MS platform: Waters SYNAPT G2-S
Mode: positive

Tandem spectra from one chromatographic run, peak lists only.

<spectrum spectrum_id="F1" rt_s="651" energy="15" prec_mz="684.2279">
<mass_to_charge>147.060 149.059 207.027 221.076 221.082 222.083 266.992 267.001 281.049 283.049 308.293 324.988 324.996 341.019 342.019 343.016 343.025 344.006 344.019 355.065 355.075 355.935 356.068 359.031 400.993 415.208 429.094 430.097 431.085 431.098 432.083 467.380 534.691 560.795 568.363 684.232</mass_to_charge>
<ab>22.2 9.2 15.1 6.7 33.4 16.8 7.0 11.0 29.9 8.6 6.2 12.8 16.9 100.0 47.6 8.6 21.4 8.4 6.6 11.3 23.6 10.0 8.7 7.8 6.9 7.0 70.8 32.6 7.0 7.5 9.0 6.3 6.9 7.5 6.5 28.4</ab>
</spectrum>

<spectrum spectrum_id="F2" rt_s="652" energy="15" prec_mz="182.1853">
<mass_to_charge>70.993 83.079 84.086 108.075 121.081 139.078 182.186</mass_to_charge>
<ab>5.9 20.0 12.8 29.3 9.3 3.7 100.0</ab>
</spectrum>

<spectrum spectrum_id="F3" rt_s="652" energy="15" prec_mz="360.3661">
<mass_to_charge>81.062 91.048 91.081 91.127 92.006 92.051 111.114 134.102 155.083 176.868 192.966 225.091 268.297 268.320 268.808 269.296 269.304 270.307 287.963 328.868 345.142 360.367</mass_to_charge>
<ab>1.8 12.6 1.2 1.6 1.0 2.8 1.8 3.1 2.0 4.2 1.9 1.6 45.9 2.0 2.2 2.9 3.7 3.8 1.8 1.4 3.2 100.0</ab>
</spectrum>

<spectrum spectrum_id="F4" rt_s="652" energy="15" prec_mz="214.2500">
<mass_to_charge>72.074 110.090 113.091 125.009 157.063 160.081 214.249</mass_to_charge>
<ab>18.1 16.1 13.7 15.2 10.8 7.9 100.0</ab>
</spectrum>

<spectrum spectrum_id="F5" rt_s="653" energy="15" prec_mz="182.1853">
<mass_to_charge>100.102 100.107 101.110 105.078 137.100 178.199 182.186</mass_to_charge>
<ab>3.8 6.3 5.1 6.4 8.4 17.8 100.0</ab>
</spectrum>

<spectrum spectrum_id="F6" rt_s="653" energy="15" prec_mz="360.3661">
<mass_to_charge>91.047 92.052 170.186 172.015 179.106 196.877 211.832 227.076 254.246 268.219 268.300 269.302 274.189 305.001 311.750 327.973 328.237 360.366</mass_to_charge>
<ab>28.0 1.9 1.1 1.1 3.2 2.9 1.1 7.2 2.2 3.2 45.8 9.6 2.7 2.5 1.1 1.8 2.5 100.0</ab>
</spectrum>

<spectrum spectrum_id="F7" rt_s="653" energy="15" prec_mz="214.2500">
<mass_to_charge>91.046 141.081 142.076 170.055 214.251</mass_to_charge>
<ab>7.1 25.3 12.0 19.5 100.0</ab>
</spectrum>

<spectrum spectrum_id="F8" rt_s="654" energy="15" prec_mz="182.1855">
<mass_to_charge>84.081 110.090 134.986 137.099 149.086 165.096 182.184</mass_to_charge>
<ab>12.4 13.6 17.0 7.2 12.8 21.7 100.0</ab>
</spectrum>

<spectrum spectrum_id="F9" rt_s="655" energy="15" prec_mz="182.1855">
<mass_to_charge>83.078 100.105 118.109 124.072 182.187</mass_to_charge>
<ab>59.8 10.1 12.4 9.5 100.0</ab>
</spectrum>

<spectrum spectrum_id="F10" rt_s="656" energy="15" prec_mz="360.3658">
<mass_to_charge>91.044 91.048 93.056 98.099 143.059 180.172 240.235 245.754 252.237 268.296 269.295 269.301 271.278 289.097 322.212 328.960 341.032 344.733 360.366</mass_to_charge>
<ab>2.8 8.4 3.2 2.9 2.7 1.9 3.5 2.8 3.8 52.8 3.0 5.2 1.7 1.5 1.2 1.8 1.5 1.4 100.0</ab>
</spectrum>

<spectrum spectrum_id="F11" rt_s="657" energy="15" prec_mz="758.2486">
<mass_to_charge>73.038 147.058 148.058 148.062 149.037 207.026 208.030 221.081 221.087 246.145 250.988 257.856 266.996 281.051 282.051 283.050 284.048 299.062 299.075 324.988 326.967 341.022 342.019 343.013 355.068 356.066 356.077 357.072 415.044 429.093 431.095 483.219 503.118 569.151 710.811 758.244</mass_to_charge>
<ab>15.7 18.2 7.8 8.3 5.0 15.2 5.7 20.7 7.3 6.3 4.4 4.4 13.8 100.0 44.5 33.7 10.5 4.5 4.8 9.1 20.9 61.1 26.3 7.8 26.4 4.7 8.6 9.5 6.4 16.7 8.9 4.9 26.0 5.5 5.8 39.7</ab>
</spectrum>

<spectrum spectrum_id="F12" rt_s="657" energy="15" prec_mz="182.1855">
<mass_to_charge>67.034 83.080 97.071 100.104 125.073 137.102 167.152 182.187</mass_to_charge>
<ab>27.8 17.3 99.4 26.5 9.3 9.3 16.1 100.0</ab>
</spectrum>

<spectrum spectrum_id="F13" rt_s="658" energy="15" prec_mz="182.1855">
<mass_to_charge>83.053 95.047 100.105 124.079 126.086 129.060 150.855 165.096 182.182 182.188</mass_to_charge>
<ab>17.2 23.6 27.9 29.0 20.4 21.5 34.4 16.1 40.6 100.0</ab>
</spectrum>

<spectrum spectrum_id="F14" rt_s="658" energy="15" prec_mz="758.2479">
<mass_to_charge>73.040 144.060 147.060 207.028 221.081 223.076 267.002 268.979 281.050 282.051 324.985 326.970 326.987 327.972 328.969 341.019 341.026 342.016 343.023 349.261 355.071 356.071 415.045 416.035 416.048 417.040 429.093 430.092 431.097 489.073 491.072 503.112 536.182 633.908 758.240 758.255</mass_to_charge>
<ab>16.1 11.9 13.3 30.5 48.8 8.5 10.5 7.1 100.0 43.5 9.0 29.4 8.6 9.8 7.3 66.7 22.5 19.2 25.0 7.3 22.3 17.2 31.6 9.4 8.7 19.3 28.0 17.1 17.7 7.5 6.8 7.2 8.6 6.4 43.4 35.6</ab>
</spectrum>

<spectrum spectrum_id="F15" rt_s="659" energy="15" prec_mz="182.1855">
<mass_to_charge>84.081 97.021 99.961 109.070 130.059 140.103 182.184</mass_to_charge>
<ab>11.7 17.5 9.4 11.2 12.6 33.2 100.0</ab>
</spectrum>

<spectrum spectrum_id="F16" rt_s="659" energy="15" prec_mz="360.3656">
<mass_to_charge>91.048 92.052 97.057 118.082 151.826 167.085 189.079 196.091 197.150 214.070 225.951 226.275 238.026 252.159 254.096 256.274 268.301 269.292 269.303 270.307 282.888 315.205 327.963 327.970 328.978 332.124 341.200 343.725 346.189 350.408 360.366</mass_to_charge>
<ab>14.3 1.0 2.0 1.4 1.0 1.1 1.7 1.2 1.1 1.9 1.0 3.5 10.4 0.8 1.3 0.8 34.4 1.8 8.4 2.1 2.1 4.0 1.0 1.3 3.5 2.4 2.2 0.7 1.9 1.4 100.0</ab>
</spectrum>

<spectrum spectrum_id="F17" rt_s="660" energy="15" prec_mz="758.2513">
<mass_to_charge>147.059 148.061 186.073 207.031 221.079 221.085 266.997 269.995 281.051 282.042 282.050 283.047 284.046 299.062 310.266 324.986 326.963 326.974 341.017 341.025 342.019 342.027 343.019 355.068 355.078 356.070 359.811 415.046 418.046 429.099 503.119 504.117 504.387 505.119 692.354 702.365</mass_to_charge>
<ab>28.6 5.2 8.0 19.3 10.3 9.1 6.2 6.2 100.0 5.5 22.4 14.3 5.7 5.1 5.9 14.3 24.6 6.9 29.2 35.1 5.7 6.8 10.3 11.1 8.3 5.6 15.1 16.0 5.9 6.5 34.0 9.8 10.2 10.6 5.7 6.2</ab>
</spectrum>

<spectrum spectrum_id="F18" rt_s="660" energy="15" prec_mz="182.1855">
<mass_to_charge>83.076 100.105 137.102 160.138 182.183 182.186</mass_to_charge>
<ab>14.9 19.3 15.2 15.8 43.5 100.0</ab>
</spectrum>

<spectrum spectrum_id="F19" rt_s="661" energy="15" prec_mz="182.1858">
<mass_to_charge>81.042 83.078 88.013 100.108 101.872 131.066 182.186</mass_to_charge>
<ab>10.8 9.4 9.4 13.6 9.2 5.3 100.0</ab>
</spectrum>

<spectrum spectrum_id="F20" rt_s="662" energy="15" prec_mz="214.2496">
<mass_to_charge>83.043 96.001 148.108 168.072 214.248</mass_to_charge>
<ab>30.7 27.7 20.4 29.9 100.0</ab>
</spectrum>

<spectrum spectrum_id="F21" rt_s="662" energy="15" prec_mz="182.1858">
<mass_to_charge>110.062 137.098 165.099 165.121 182.187</mass_to_charge>
<ab>11.7 7.2 9.4 6.7 100.0</ab>
</spectrum>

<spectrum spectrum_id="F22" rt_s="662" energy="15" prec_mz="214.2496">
<mass_to_charge>128.895 128.997 129.025 136.096 141.061 142.910 152.136 198.123 214.249</mass_to_charge>
<ab>10.6 7.1 8.3 7.1 8.0 7.1 9.9 7.4 100.0</ab>
</spectrum>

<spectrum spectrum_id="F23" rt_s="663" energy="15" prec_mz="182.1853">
<mass_to_charge>96.060 100.106 101.120 105.926 114.975 182.187</mass_to_charge>
<ab>8.2 20.4 4.4 5.8 4.7 100.0</ab>
</spectrum>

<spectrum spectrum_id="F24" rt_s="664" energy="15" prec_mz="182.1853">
<mass_to_charge>68.019 83.080 100.108 115.048 128.054 129.061 132.091 147.114 148.045 165.099 182.185</mass_to_charge>
<ab>12.0 21.3 13.0 12.5 11.4 26.5 9.4 17.2 18.2 33.3 100.0</ab>
</spectrum>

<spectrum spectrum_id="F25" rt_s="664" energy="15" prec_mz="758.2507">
<mass_to_charge>147.054 147.062 207.031 221.083 222.085 266.997 281.050 282.052 283.046 283.053 296.278 309.878 326.967 327.966 328.969 341.018 342.026 343.020 355.073 356.071 357.067 415.042 416.043 418.035 429.094 431.929 494.100 503.114 503.125 505.127 577.639 625.682 676.663 737.955 758.247 758.261</mass_to_charge>
<ab>5.1 8.1 16.5 20.7 8.9 7.0 100.0 21.3 17.7 4.7 5.6 7.3 11.3 9.7 4.8 35.8 28.9 9.0 16.1 5.1 4.5 17.8 5.4 5.6 12.7 6.1 4.1 11.8 7.2 5.3 6.8 7.2 5.0 9.8 23.1 8.0</ab>
</spectrum>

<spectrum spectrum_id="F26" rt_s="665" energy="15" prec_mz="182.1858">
<mass_to_charge>78.026 83.080 96.074 121.067 137.102 154.055 182.184</mass_to_charge>
<ab>9.8 24.6 7.8 9.0 8.6 19.7 100.0</ab>
</spectrum>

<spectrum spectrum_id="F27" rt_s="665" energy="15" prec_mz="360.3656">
<mass_to_charge>91.047 131.150 149.992 169.071 184.087 190.082 236.235 243.959 248.144 255.156 268.195 268.299 269.300 270.235 274.179 287.090 309.095 312.350 317.183 319.135 326.983 343.019 356.442 360.367</mass_to_charge>
<ab>6.6 1.3 1.4 0.7 1.0 1.8 1.3 4.1 1.0 0.7 1.1 28.4 5.5 1.5 0.9 1.0 1.6 2.5 1.3 2.0 0.6 2.7 1.0 100.0</ab>
</spectrum>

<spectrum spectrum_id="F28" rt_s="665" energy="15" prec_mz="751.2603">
<mass_to_charge>152.065 234.830 289.197 320.813 325.134 384.785 417.170 453.226 478.718 488.484 491.676 527.455 545.037 557.630 575.391 609.096 630.406 634.741 637.458 690.643 704.284 716.638 718.395 721.843 745.133 748.105 751.256 751.271</mass_to_charge>
<ab>15.5 11.6 34.1 38.8 27.1 14.7 48.1 20.9 17.1 17.8 20.9 14.7 17.8 42.6 14.0 40.3 26.4 10.9 15.5 13.2 14.0 14.0 15.5 31.0 14.7 100.0 72.7 39.5</ab>
</spectrum>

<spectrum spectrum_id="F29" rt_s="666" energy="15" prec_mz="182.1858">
<mass_to_charge>83.078 100.106 107.076 110.061 143.080 177.791 182.185</mass_to_charge>
<ab>19.0 24.1 13.4 25.0 35.2 10.2 100.0</ab>
</spectrum>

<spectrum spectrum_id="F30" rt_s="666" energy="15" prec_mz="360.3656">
<mass_to_charge>65.032 91.046 94.059 179.113 187.135 211.014 231.082 243.157 254.247 262.923 268.297 268.328 269.081 269.292 269.303 273.853 273.962 285.704 286.090 289.127 310.885 326.959 340.808 342.412 342.747 345.296 360.367</mass_to_charge>
<ab>2.3 30.5 1.8 2.2 5.1 1.8 1.2 4.1 2.8 1.2 25.1 1.9 1.0 1.6 8.2 2.0 1.1 1.4 1.0 3.0 10.5 1.7 5.2 1.1 1.0 3.0 100.0</ab>
</spectrum>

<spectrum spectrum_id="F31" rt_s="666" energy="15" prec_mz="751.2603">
<mass_to_charge>69.065 297.279 301.149 308.004 353.227 367.109 368.112 382.195 404.149 456.223 465.217 480.039 494.694 496.796 501.222 501.996 540.321 605.662 620.632 624.278 627.285 632.617 687.811 708.423 730.427 734.521 743.533 751.258 751.270</mass_to_charge>
<ab>81.2 16.7 29.2 15.6 37.5 19.8 17.7 19.8 21.9 32.3 48.9 33.3 14.6 43.7 35.4 38.5 27.1 46.8 23.9 29.2 26.0 15.6 37.5 14.6 35.4 63.5 42.7 100.0 38.3</ab>
</spectrum>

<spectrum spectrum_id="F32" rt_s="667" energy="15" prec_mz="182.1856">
<mass_to_charge>66.079 100.105 123.075 155.080 179.143 182.184</mass_to_charge>
<ab>11.7 27.8 24.3 22.0 49.8 100.0</ab>
</spectrum>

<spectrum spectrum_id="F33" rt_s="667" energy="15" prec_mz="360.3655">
<mass_to_charge>65.031 91.047 92.970 126.097 136.108 142.012 147.101 153.057 158.067 173.085 179.115 195.067 199.127 209.100 227.184 234.233 256.260 267.137 268.209 268.298 269.305 269.940 270.783 286.291 290.195 303.094 313.354 324.989 328.962 344.144 346.274 360.366</mass_to_charge>
<ab>1.1 8.5 1.3 7.0 0.7 0.8 2.0 1.4 1.2 0.7 3.6 1.4 0.8 1.5 0.7 3.3 1.9 1.8 1.4 32.4 9.1 0.9 0.7 1.5 1.1 0.8 2.0 1.1 0.7 1.5 2.6 100.0</ab>
</spectrum>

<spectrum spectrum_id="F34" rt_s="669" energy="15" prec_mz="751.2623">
<mass_to_charge>86.091 130.097 155.077 157.077 187.067 228.157 271.120 340.798 408.721 418.759 465.763 476.288 495.447 514.685 553.262 554.272 577.538 636.418 638.542 683.830 692.647 694.549 698.366 709.197 714.591 719.418 736.740 751.264</mass_to_charge>
<ab>12.9 35.0 100.0 27.9 20.0 20.7 18.6 10.7 33.6 25.0 11.4 22.1 10.0 25.0 26.4 82.1 11.4 29.3 39.3 10.7 17.1 20.7 24.3 15.7 22.9 13.6 33.6 27.9</ab>
</spectrum>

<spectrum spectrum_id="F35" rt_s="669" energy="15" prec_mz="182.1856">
<mass_to_charge>83.077 97.071 100.106 136.106 182.186</mass_to_charge>
<ab>13.1 24.6 22.5 17.3 100.0</ab>
</spectrum>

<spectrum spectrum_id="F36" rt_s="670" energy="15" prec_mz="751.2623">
<mass_to_charge>67.048 86.090 103.031 123.072 193.097 218.049 237.930 259.743 262.182 281.705 282.998 309.156 376.329 394.223 400.767 434.758 478.730 483.173 509.467 520.639 533.344 568.246 579.281 591.202 592.690 610.626 617.163 654.720 660.835 661.364 678.306 698.613 722.665 739.414 751.255 751.272</mass_to_charge>
<ab>8.0 17.2 16.8 26.0 8.0 16.4 30.2 8.0 14.7 22.7 8.0 10.9 10.9 13.4 8.4 13.0 9.7 8.0 14.3 8.8 20.2 7.6 10.9 8.8 10.1 9.2 19.8 25.6 21.9 9.2 25.2 14.7 16.0 31.9 100.0 54.6</ab>
</spectrum>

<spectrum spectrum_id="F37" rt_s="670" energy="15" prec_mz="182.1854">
<mass_to_charge>55.045 83.080 135.069 136.037 137.096 140.121 168.165 182.186</mass_to_charge>
<ab>26.6 17.8 28.1 12.5 26.6 39.8 16.4 100.0</ab>
</spectrum>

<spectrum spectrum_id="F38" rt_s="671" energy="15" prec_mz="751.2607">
<mass_to_charge>120.073 178.869 213.086 294.795 313.943 320.808 382.789 442.248 453.192 471.733 498.721 512.268 518.690 532.659 570.675 580.674 613.261 630.458 636.865 664.583 693.337 709.471 736.732 740.484 751.261</mass_to_charge>
<ab>17.2 11.9 48.7 13.7 18.4 25.0 43.4 23.2 33.3 23.2 8.9 11.9 9.5 10.7 26.1 20.8 16.6 20.2 25.6 11.9 22.0 38.6 10.7 20.2 100.0</ab>
</spectrum>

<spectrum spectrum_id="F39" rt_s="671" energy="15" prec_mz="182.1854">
<mass_to_charge>83.078 138.062 182.185</mass_to_charge>
<ab>100.0 30.7 89.0</ab>
</spectrum>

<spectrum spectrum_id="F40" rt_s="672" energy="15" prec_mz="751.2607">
<mass_to_charge>151.087 168.079 281.047 341.148 345.748 360.796 367.120 384.356 394.742 420.283 420.835 452.473 470.272 479.419 519.317 558.886 560.643 563.702 566.402 590.082 593.738 598.256 602.636 617.338 723.622 733.766 738.429 745.996 748.475 749.313 751.272</mass_to_charge>
<ab>13.9 15.9 15.9 15.9 14.6 18.7 13.2 52.7 11.1 10.4 20.1 38.1 18.0 10.4 34.0 29.8 66.6 11.1 18.7 15.3 19.4 20.1 12.5 86.7 52.7 43.7 10.4 32.6 43.7 14.6 100.0</ab>
</spectrum>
